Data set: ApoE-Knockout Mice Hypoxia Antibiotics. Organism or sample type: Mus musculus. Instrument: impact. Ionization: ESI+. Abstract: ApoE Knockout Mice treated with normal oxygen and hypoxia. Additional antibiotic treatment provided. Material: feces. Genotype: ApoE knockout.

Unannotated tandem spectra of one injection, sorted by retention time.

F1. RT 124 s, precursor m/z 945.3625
114.0367; 34
160.0423; 999
161.0457; 84
162.0388; 31
191.0826; 100
337.2514; 45
338.2516; 44
350.1159; 310
351.1175; 65
352.1079; 36
355.2641; 38
462.2660; 380
463.2701; 107
464.2675; 39
478.2704; 28
480.2741; 152
481.2826; 31
482.2872; 32
498.2836; 122
499.2876; 27
516.2973; 46
643.8724; 29

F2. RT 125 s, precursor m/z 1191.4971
337.2531; 118
462.2665; 999
463.2693; 317
464.2661; 76
478.2604; 51
480.2766; 669
481.2802; 214
482.2780; 50
498.2871; 658
499.2906; 179
500.2881; 60
516.2974; 133
517.3033; 68
1013.5760; 125
1014.5824; 60
1015.5770; 40
1031.5842; 118
1032.5925; 71
1033.5917; 43
1093.5308; 39
1111.5410; 85
1112.5435; 46

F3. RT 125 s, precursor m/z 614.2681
126.0216; 135
159.1171; 36
185.1323; 31
199.1477; 30
208.0633; 94
209.1309; 61
213.1636; 53
227.1429; 116
227.1790; 42
241.1944; 34
319.2409; 105
320.2461; 30
337.2523; 407
338.2542; 123
352.1559; 38
462.2661; 999
463.2691; 338
464.2662; 92
480.2757; 153
481.2766; 46
498.2880; 45
499.2886; 26

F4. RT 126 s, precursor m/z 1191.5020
337.2529; 130
338.2553; 40
462.2668; 999
463.2697; 307
464.2673; 74
480.2770; 652
481.2797; 216
482.2800; 71
498.2872; 615
499.2903; 191
500.2904; 61
516.2971; 149
517.3015; 65
1013.5775; 124
1014.5786; 61
1015.5782; 36
1031.5869; 129
1032.5902; 69
1033.5936; 50
1093.5321; 39
1111.5416; 65
1112.5490; 49

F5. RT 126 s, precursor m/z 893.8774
126.0202; 36
208.0641; 23
209.1316; 24
227.1451; 46
319.2432; 48
337.2508; 206
338.2574; 93
352.1527; 23
462.2659; 999
463.2708; 310
464.2669; 122
465.2651; 25
480.2762; 442
481.2807; 120
482.2788; 59
498.2872; 310
499.2903; 74
500.2851; 25
516.2994; 65
517.3016; 20

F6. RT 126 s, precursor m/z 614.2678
126.0214; 117
148.0028; 29
159.1160; 31
199.1473; 42
208.0634; 91
209.1323; 53
213.1654; 58
227.1431; 102
227.1789; 45
241.1948; 34
248.0951; 33
319.2414; 99
320.2440; 37
337.2520; 372
338.2552; 89
339.2609; 27
462.2661; 999
463.2691; 358
464.2674; 87
480.2766; 180
481.2807; 49
498.2850; 56

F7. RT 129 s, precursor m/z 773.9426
126.0220; 452
159.1171; 52
161.1323; 40
208.0638; 53
213.1626; 22
300.1266; 32
314.1425; 24
319.2405; 70
337.2519; 240
338.2547; 60
355.2622; 174
356.2653; 53
373.2737; 24
450.2658; 40
462.2664; 466
463.2684; 186
464.2667; 45
480.2766; 999
481.2798; 329
482.2769; 84
498.2862; 104
499.2903; 38

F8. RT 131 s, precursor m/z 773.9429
126.0223; 590
127.0261; 49
128.0163; 71
159.1174; 80
161.1333; 77
199.1486; 59
314.1408; 53
319.2378; 101
335.2350; 54
337.2514; 277
338.2539; 62
353.2469; 53
355.2611; 162
373.2750; 56
462.2664; 569
463.2683; 215
478.2599; 120
480.2761; 999
481.2783; 240
482.2776; 63
496.2702; 90
498.2848; 83

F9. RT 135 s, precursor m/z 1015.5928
126.0200; 38
227.1415; 30
319.2405; 24
337.2520; 154
338.2544; 52
462.2661; 999
463.2688; 315
464.2681; 129
465.2727; 28
480.2767; 412
481.2803; 104
482.2751; 30
483.2735; 23
498.2866; 219
499.2898; 51
500.2885; 23
516.2966; 82
517.3022; 27

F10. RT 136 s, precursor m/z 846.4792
126.0226; 60
208.0632; 40
209.1304; 65
227.1429; 59
267.1744; 48
319.2436; 80
320.2469; 34
331.1874; 97
337.2513; 256
338.2536; 59
352.1579; 62
462.2661; 999
463.2689; 345
464.2734; 149
465.2677; 45
480.2790; 260
481.2803; 107
482.2884; 37
498.2832; 128
499.2882; 63
500.2865; 33
516.2972; 62

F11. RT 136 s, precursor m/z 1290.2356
337.2528; 142
338.2537; 33
462.2673; 999
463.2684; 343
464.2709; 70
480.2772; 667
481.2806; 204
482.2800; 70
498.2880; 615
499.2909; 194
500.2897; 39
501.2854; 25
516.2990; 298
517.3023; 69
518.2998; 32
519.3047; 49
538.2769; 42
1013.5844; 42
1031.5906; 333
1032.5889; 231
1033.5931; 98
1034.5817; 33

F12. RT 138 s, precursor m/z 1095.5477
126.0228; 83
186.0719; 49
201.0918; 52
300.1341; 52
319.2378; 55
321.2031; 61
337.2502; 165
360.1983; 86
462.2657; 999
463.2718; 347
464.2707; 206
465.2848; 117
475.1591; 56
480.2773; 506
481.2766; 145
482.2806; 101
486.2622; 48
498.2858; 359
499.2888; 119
516.3026; 135
517.2996; 58
920.9517; 51

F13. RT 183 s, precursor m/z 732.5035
252.2678; 21
264.2717; 22
282.2784; 129
283.2820; 36
300.2893; 224
301.2932; 52
318.3001; 999
319.3028; 187
320.3089; 34

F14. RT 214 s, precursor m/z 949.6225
104.1071; 181
184.0730; 420
478.3289; 74
479.3282; 27
496.3383; 999
497.3423; 283
498.3465; 46

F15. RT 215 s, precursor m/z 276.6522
98.0668; 111
98.9818; 104
104.1079; 603
112.9947; 198
118.9229; 150
125.0016; 210
131.0002; 234
136.9314; 278
149.0173; 116
150.0414; 106
154.9430; 123
162.9474; 200
167.0208; 135
174.9881; 138
178.9458; 138
184.0727; 999
185.0765; 133
190.9631; 273
198.9663; 121
210.9672; 147
216.9811; 360
228.9787; 224

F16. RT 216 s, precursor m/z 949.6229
104.1071; 272
105.1123; 109
152.1146; 37
184.0730; 561
185.0714; 31
205.0448; 40
258.1088; 48
313.2779; 51
459.2445; 58
460.2466; 46
478.3284; 109
479.3384; 38
496.3370; 999
497.3414; 282
498.2692; 43
498.3439; 72
518.3223; 94
519.2549; 42
519.3248; 71
530.3157; 42

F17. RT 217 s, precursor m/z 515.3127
86.0951; 35
104.1067; 444
105.1073; 21
146.9820; 266
184.0745; 29
216.9778; 30
313.2733; 301
314.2749; 33
415.2220; 40
459.2477; 999
460.2500; 108
478.3272; 70

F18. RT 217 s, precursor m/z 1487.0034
104.1069; 67
184.0736; 75
478.3281; 30
496.3401; 999
497.3428; 214
498.3464; 39
599.4387; 23
991.6703; 523
992.6738; 270
993.6757; 74

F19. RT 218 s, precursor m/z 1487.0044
104.1065; 90
184.0740; 101
478.3298; 39
496.3399; 999
497.3430; 264
498.3448; 40
599.4374; 31
991.6710; 450
992.6738; 233
993.6780; 72

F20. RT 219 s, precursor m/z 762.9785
104.1068; 999
105.1095; 110
184.0733; 281
185.0764; 56
240.0940; 51
313.2762; 112
314.2738; 56
315.2759; 48
459.2466; 517
460.2528; 160
478.2674; 61
478.3282; 149
479.3342; 54
485.7774; 54
496.3390; 61
515.3132; 475
515.8156; 171
516.3153; 54
518.3190; 304
519.3279; 54
658.2798; 74
762.9781; 165

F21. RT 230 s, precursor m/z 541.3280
86.0955; 23
95.0880; 38
104.1073; 364
105.1105; 25
121.1016; 22
124.1248; 22
146.9823; 239
164.9936; 24
184.0749; 35
240.1020; 21
241.1053; 21
273.0040; 28
339.2064; 29
339.2878; 177
340.2948; 62
441.2362; 42
485.2631; 999
486.2687; 130
504.2867; 29
504.3362; 26
512.3010; 23

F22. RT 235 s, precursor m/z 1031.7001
86.0955; 86
104.0195; 71
104.1059; 481
105.1090; 146
184.0734; 456
185.0825; 84
372.2070; 81
378.2787; 73
473.2638; 109
485.2625; 244
486.2724; 140
492.3340; 86
510.3514; 667
511.3569; 288
522.3549; 999
523.3579; 349
524.3568; 92
532.3375; 77
544.3373; 397
545.3443; 199
925.2183; 73
1031.6902; 171

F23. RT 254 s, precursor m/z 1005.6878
104.1080; 40
184.0738; 999
185.0758; 73
341.3034; 61
482.3218; 36
487.2831; 27
522.3549; 39
524.3709; 571
525.3729; 174
526.2878; 73
526.3765; 43
546.3543; 24

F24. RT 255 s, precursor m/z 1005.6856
104.1070; 99
184.0738; 999
185.0762; 55
341.3018; 62
482.3229; 45
504.3120; 31
506.3636; 55
524.3701; 843
525.3734; 327
526.2872; 113
526.3781; 65
527.3737; 21
546.3421; 29
547.3604; 24

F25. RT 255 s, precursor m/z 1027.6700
104.1061; 644
146.9852; 83
184.0731; 123
185.0549; 43
204.0908; 41
288.9320; 52
341.3080; 97
355.2656; 43
461.2883; 42
487.2773; 390
488.1949; 56
488.2342; 43
488.2873; 173
490.2783; 43
524.3655; 150
526.2879; 71
545.3408; 42
546.3522; 999
547.3563; 431
548.1092; 43
548.3561; 101
845.4199; 48

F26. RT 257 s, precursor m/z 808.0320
57.0478; 63
86.1003; 53
104.1069; 727
105.1115; 79
146.9805; 135
164.9909; 60
184.0743; 104
341.2990; 162
342.3125; 73
443.2487; 80
486.2651; 59
487.2782; 999
488.2806; 313
489.2863; 79
543.3476; 53
546.3521; 867
547.3573; 361
548.3503; 91
626.4372; 53
751.5359; 54
804.9861; 64
805.5285; 60

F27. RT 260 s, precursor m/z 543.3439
86.0957; 24
104.1067; 326
146.9815; 201
164.9919; 37
184.0722; 20
341.3046; 250
342.3103; 36
363.2877; 21
443.2520; 36
487.2791; 999
488.2813; 134
506.3603; 21

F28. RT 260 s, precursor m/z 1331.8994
104.1070; 317
105.1090; 23
487.2778; 217
488.2285; 26
488.2871; 22
524.3698; 46
525.3690; 32
538.3826; 32
543.3408; 23
546.3524; 999
547.3561; 276
548.3615; 66
627.4695; 38
1067.2046; 35
1067.6626; 26
1069.7159; 246
1070.7212; 194
1071.7181; 65

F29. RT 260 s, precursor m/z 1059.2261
104.1063; 438
184.0739; 440
341.3063; 47
487.2758; 262
488.2852; 142
489.2861; 72
506.3509; 78
518.3181; 44
520.3613; 31
524.3705; 999
525.3724; 310
526.3799; 69
538.3873; 96
545.2503; 35
546.3517; 800
547.3568; 345
548.3511; 54
627.4708; 32
628.4906; 36
1047.7257; 189
1048.7332; 104
1059.2291; 55

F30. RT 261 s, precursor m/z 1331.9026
86.0969; 27
104.1066; 250
105.1097; 37
146.9819; 30
487.2805; 292
488.2838; 39
524.3687; 38
538.3839; 38
539.3907; 21
543.3448; 34
546.3538; 999
547.3574; 397
548.3588; 63
627.4731; 22
805.0095; 26
805.5378; 21
1066.7117; 37
1067.2111; 64
1069.7146; 283
1070.7188; 190
1071.7345; 53
1072.7190; 30

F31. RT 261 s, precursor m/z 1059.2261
86.0934; 26
104.1061; 486
105.1083; 35
184.0745; 433
198.0899; 34
487.2794; 310
488.2789; 116
506.3616; 82
507.3548; 35
524.3690; 966
525.3728; 385
526.3775; 82
538.3843; 96
546.2531; 27
546.3521; 999
547.3544; 336
548.3585; 40
589.3482; 26
627.4769; 33
1047.7310; 176
1048.7388; 101
1049.7338; 33

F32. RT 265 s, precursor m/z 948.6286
86.0978; 29
104.0663; 22
104.1066; 187
136.0762; 21
184.0734; 531
185.0786; 52
258.1085; 35
339.2799; 23
341.2990; 54
407.2537; 27
449.2126; 26
487.2774; 29
502.2516; 22
506.3621; 70
507.3643; 43
524.3702; 999
525.3718; 241
526.3755; 67
546.3489; 52
547.3449; 27
644.0239; 24
918.5858; 30

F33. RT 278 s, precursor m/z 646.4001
165.0924; 41
199.0215; 146
468.3545; 46
469.3650; 999
470.3679; 403
471.3720; 81
627.3899; 31
646.3992; 96

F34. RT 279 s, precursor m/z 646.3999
162.9971; 24
184.0742; 23
187.0746; 24
199.0223; 122
452.3540; 22
468.3582; 29
469.3636; 999
470.3669; 363
471.3718; 55
627.3876; 36
646.3975; 66

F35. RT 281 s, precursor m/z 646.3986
127.0752; 93
142.9677; 62
146.9838; 64
159.0821; 66
165.1007; 77
174.1384; 66
181.0567; 66
184.0740; 123
187.0814; 70
199.0231; 185
211.1436; 66
217.1554; 83
233.1845; 68
389.2485; 66
437.2105; 95
439.3113; 68
461.3264; 64
469.3658; 999
470.3669; 306
471.3771; 64
516.0506; 64
599.1168; 99

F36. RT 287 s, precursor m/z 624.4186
165.0910; 251
166.0947; 30
287.9480; 20
331.9560; 22
393.9705; 51
413.9771; 25
455.9863; 35
475.9936; 48
477.9890; 59
540.0054; 150
541.0059; 34
558.0164; 60
622.0284; 999

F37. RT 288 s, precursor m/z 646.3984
52.0568; 65
104.1029; 83
109.0988; 65
121.0338; 75
124.9916; 75
129.0561; 71
162.0927; 63
181.0138; 111
184.0728; 461
199.0225; 291
274.9035; 67
307.9751; 71
384.9349; 67
407.1292; 63
467.3709; 83
469.3643; 999
470.3712; 338
471.3717; 83
472.3885; 65
643.7966; 65
644.0139; 71
646.3928; 89

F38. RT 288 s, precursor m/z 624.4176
165.0911; 286
166.0944; 34
289.9430; 28
331.9554; 35
351.9623; 25
393.9701; 38
413.9781; 30
415.9717; 28
455.9889; 37
475.9939; 51
477.9898; 80
540.0043; 168
541.0096; 26
558.0154; 53
622.0286; 999

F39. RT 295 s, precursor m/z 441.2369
113.0025; 817
113.9736; 238
121.0885; 285
149.0129; 262
151.0800; 396
169.0180; 262
176.9914; 539
201.1684; 278
239.1736; 238
241.1548; 301
261.1302; 166
273.2188; 246
364.2954; 190
441.2376; 999

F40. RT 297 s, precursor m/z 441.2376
97.1070; 266
109.1072; 237
133.0893; 604
157.1041; 295
165.0872; 230
169.0286; 172
172.0814; 194
176.9949; 963
239.1429; 201
261.1255; 172
313.2679; 237
316.2639; 223
328.2936; 158
353.1560; 230
438.2043; 338
441.2402; 999

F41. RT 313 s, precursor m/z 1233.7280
75.9199; 48
126.0521; 79
138.0518; 98
138.0695; 54
141.0526; 50
144.0667; 72
168.0661; 81
186.0450; 50
186.0768; 415
188.0840; 51
203.9942; 48
204.0866; 827
218.1454; 50
366.1394; 999
367.0945; 78
367.1437; 157
384.1616; 52
526.4743; 54
544.4973; 99
545.5003; 51
691.2518; 55
843.8172; 54

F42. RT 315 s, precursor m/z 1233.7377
126.0561; 176
127.0334; 50
138.0587; 56
138.9555; 49
144.0664; 93
154.0513; 42
183.0719; 52
184.0810; 50
185.0712; 44
186.0745; 311
187.0789; 56
188.0960; 46
204.0872; 917
205.0678; 44
335.0309; 53
366.1394; 999
367.1418; 150
368.1421; 72
443.8180; 42
544.4932; 132
545.4940; 74
817.5769; 46

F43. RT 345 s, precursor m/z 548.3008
106.1139; 90
119.0860; 999
120.0876; 150
129.0539; 79
130.0580; 65
133.0645; 238
136.0809; 90
142.0738; 71
159.0822; 67
173.0994; 69
174.9568; 65
181.1398; 65
187.1128; 73
198.0876; 90
209.1547; 73
243.1040; 63
263.1271; 115
264.1303; 100
277.0871; 63
294.3121; 92
438.3145; 65
489.2872; 63

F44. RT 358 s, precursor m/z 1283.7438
168.0668; 56
186.0741; 123
204.0860; 197
205.0897; 41
274.0952; 56
366.1366; 245
367.1399; 63
368.1469; 62
443.2625; 44
578.3008; 55
888.0094; 56
1041.9106; 49
1042.7667; 58
1283.7450; 999

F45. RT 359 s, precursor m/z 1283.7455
138.0564; 56
168.0668; 98
184.0671; 29
186.0748; 171
187.0754; 50
204.0832; 164
205.0880; 86
206.0930; 44
366.1418; 289
367.1405; 135
388.1205; 48
572.5193; 37
573.5173; 75
918.5920; 53
919.6489; 48
1281.7214; 38
1283.7423; 999

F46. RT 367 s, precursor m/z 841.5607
110.1036; 34
144.0674; 34
184.0728; 105
184.1376; 34
223.1312; 78
241.1436; 67
282.2784; 58
300.2932; 43
325.1575; 47
405.2506; 33
423.2739; 164
441.2820; 310
442.2879; 89
479.2907; 43
512.2303; 33
623.4039; 127
624.4174; 55
625.4458; 34
641.4224; 82
642.4299; 92
664.6159; 64
841.5621; 999

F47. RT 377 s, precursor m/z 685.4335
105.0682; 115
107.0782; 69
162.9025; 69
170.0190; 87
182.8942; 69
183.1259; 78
184.0709; 257
204.0853; 76
282.2822; 69
317.2124; 87
327.2173; 60
339.2874; 69
381.2985; 55
394.2187; 94
496.2646; 62
552.3475; 67
553.3315; 87
666.6218; 46
685.4353; 999

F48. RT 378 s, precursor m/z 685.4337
97.0991; 98
184.0681; 73
184.8898; 88
218.1543; 159
287.1546; 73
300.2981; 56
305.0675; 81
329.7596; 76
413.2360; 83
506.2503; 76
685.4305; 999

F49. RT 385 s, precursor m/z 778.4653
76.0258; 63
93.0546; 47
111.0398; 48
130.0520; 95
131.0524; 53
161.0423; 54
165.0895; 150
166.0977; 50
172.0608; 81
179.0461; 91
180.1041; 48
184.0741; 999
197.1386; 50
205.1165; 48
216.9149; 51
247.0775; 90
275.0687; 151
314.0931; 50
342.3167; 51
350.1034; 63
387.2354; 68
776.5560; 59

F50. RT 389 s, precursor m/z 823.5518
147.1204; 36
166.1516; 40
168.1469; 34
183.1413; 58
184.0418; 45
184.0755; 76
201.1496; 57
241.1401; 64
242.1467; 39
245.9347; 34
305.9776; 89
307.1569; 41
405.2561; 72
423.2617; 54
441.2817; 237
442.2824; 92
443.2917; 39
463.4677; 31
605.4030; 273
606.4012; 78
707.4722; 33
823.5514; 999

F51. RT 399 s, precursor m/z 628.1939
167.0517; 178
223.0630; 705
225.0442; 532
227.0202; 296
266.9990; 173
281.0504; 351
285.0101; 325
286.0066; 197
287.0044; 159
297.0902; 154
299.0616; 657
303.0199; 315
331.1027; 376
332.1035; 193
341.0184; 166
343.1012; 149
355.0690; 999
356.0696; 633
357.0687; 185
359.0248; 402
360.0242; 176
371.1041; 149

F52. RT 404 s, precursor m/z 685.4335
143.1106; 21
149.0554; 17
184.0766; 28
299.1420; 15
378.2200; 15
384.1496; 25
393.2902; 16
394.2623; 16
404.7581; 24
441.1751; 16
496.2708; 43
497.2697; 34
499.3196; 18
551.3326; 25
552.3318; 20
553.3367; 39
566.5141; 16
609.3910; 28
661.9872; 17
665.4678; 20
683.1191; 16
685.4351; 999

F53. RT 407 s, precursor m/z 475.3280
171.0150; 67
188.1100; 59
189.1299; 75
202.1243; 89
216.1150; 67
216.1366; 130
239.0937; 63
241.1545; 63
242.1516; 168
243.1584; 109
247.1271; 73
256.1674; 63
258.1857; 999
343.1609; 61
353.1971; 59
387.2061; 71
398.2144; 115
413.2570; 77
417.2460; 83
431.2475; 67
443.2715; 174
473.3214; 81

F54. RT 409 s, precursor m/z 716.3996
95.0758; 52
119.0851; 999
120.0907; 110
129.0538; 76
133.0631; 98
134.0720; 58
157.0991; 100
162.1004; 53
169.0378; 50
171.0500; 79
177.0907; 84
251.1066; 131
263.1192; 57
303.1785; 130
304.1819; 75
330.1901; 53
395.2005; 62
413.2111; 57
575.5027; 60
699.3676; 96
701.2623; 66
701.3791; 56

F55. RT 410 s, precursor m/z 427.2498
164.9835; 306
165.0920; 150
177.0968; 161
179.0022; 175
180.9797; 175
197.0113; 406
198.9914; 320
210.9940; 236
213.0084; 204
214.9886; 158
217.0017; 180
229.0016; 438
231.0189; 247
232.9979; 999
233.9915; 166
247.0116; 687
248.0118; 193
248.9899; 290
265.0722; 271
281.0700; 180
282.0700; 153
427.2535; 271

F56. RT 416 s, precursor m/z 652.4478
118.1549; 31
131.0730; 35
148.0797; 59
178.1265; 30
179.0421; 33
185.1581; 41
189.1163; 33
195.1390; 34
218.1538; 999
219.1593; 222
266.2816; 58
282.2825; 31
312.3263; 36
327.2333; 35
351.7317; 33
435.3010; 850
436.3019; 439
437.3017; 65
546.8753; 35
634.6438; 33
636.6122; 41
636.6473; 48

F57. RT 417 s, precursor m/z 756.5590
117.0893; 54
146.9845; 46
159.1425; 42
177.0757; 38
184.0741; 305
185.0751; 92
197.1191; 43
233.0636; 38
243.0949; 38
246.0722; 43
271.7990; 47
325.2306; 42
335.1407; 43
360.1170; 39
438.3065; 46
460.2325; 40
487.3192; 48
518.8506; 40
549.6637; 39
552.9460; 40
738.5474; 39
756.5582; 999

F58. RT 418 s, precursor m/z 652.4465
178.1207; 101
187.1125; 27
188.1098; 29
190.1257; 22
218.1022; 29
218.1550; 999
219.1577; 201
252.2677; 32
258.1749; 37
266.2885; 32
292.3034; 24
340.1941; 23
419.2679; 23
435.3014; 673
436.2481; 61
436.3030; 269
436.3656; 23
437.3004; 74
467.2997; 25
608.4294; 38
612.3828; 23
636.3506; 26

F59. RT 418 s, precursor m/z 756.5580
87.0424; 15
115.0754; 18
117.0901; 33
177.0875; 15
184.0737; 118
185.0772; 26
187.1113; 14
235.1563; 16
284.8120; 18
359.2747; 15
445.4098; 16
488.3305; 12
502.3509; 20
551.3495; 16
552.9505; 19
558.6123; 16
576.4914; 14
579.3783; 12
681.4028; 15
717.0332; 18
753.7739; 18
756.5601; 999

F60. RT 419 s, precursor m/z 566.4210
99.0802; 74
120.0849; 63
121.0986; 63
171.1384; 89
202.1243; 72
214.1278; 68
228.1356; 233
230.1558; 139
245.1701; 70
266.2854; 83
271.1919; 102
282.2826; 146
286.2162; 999
287.2190; 237
292.2285; 67
300.2917; 122
310.3130; 65
346.7819; 74
384.2582; 107
400.2835; 592
401.2899; 189
564.6014; 67

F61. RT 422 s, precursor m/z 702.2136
148.0651; 125
167.0547; 166
184.0740; 266
223.0616; 517
225.0408; 346
268.9835; 147
281.0532; 234
285.0095; 361
299.0629; 575
300.0620; 242
303.0220; 171
304.0177; 145
341.0138; 143
355.0714; 999
356.0700; 396
357.0678; 182
359.0307; 539
360.0276; 242
371.0991; 151
373.0821; 327
429.0884; 143
430.0915; 184

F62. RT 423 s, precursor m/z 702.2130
167.0559; 165
223.0649; 631
224.0644; 116
225.0433; 302
266.9998; 137
281.0515; 139
285.0088; 345
297.0797; 118
299.0624; 583
300.0642; 185
303.0192; 191
341.0169; 140
355.0696; 999
356.0693; 436
357.0666; 156
359.0276; 518
360.0281; 179
361.0269; 202
371.1013; 193
373.0805; 198
429.0885; 278
430.0896; 118

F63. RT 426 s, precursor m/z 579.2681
107.0864; 98
109.1009; 74
111.0817; 64
142.9380; 318
164.9206; 999
166.9150; 104
182.9290; 58
218.1544; 68
265.1460; 62
278.2950; 64
369.3453; 50
500.2056; 70
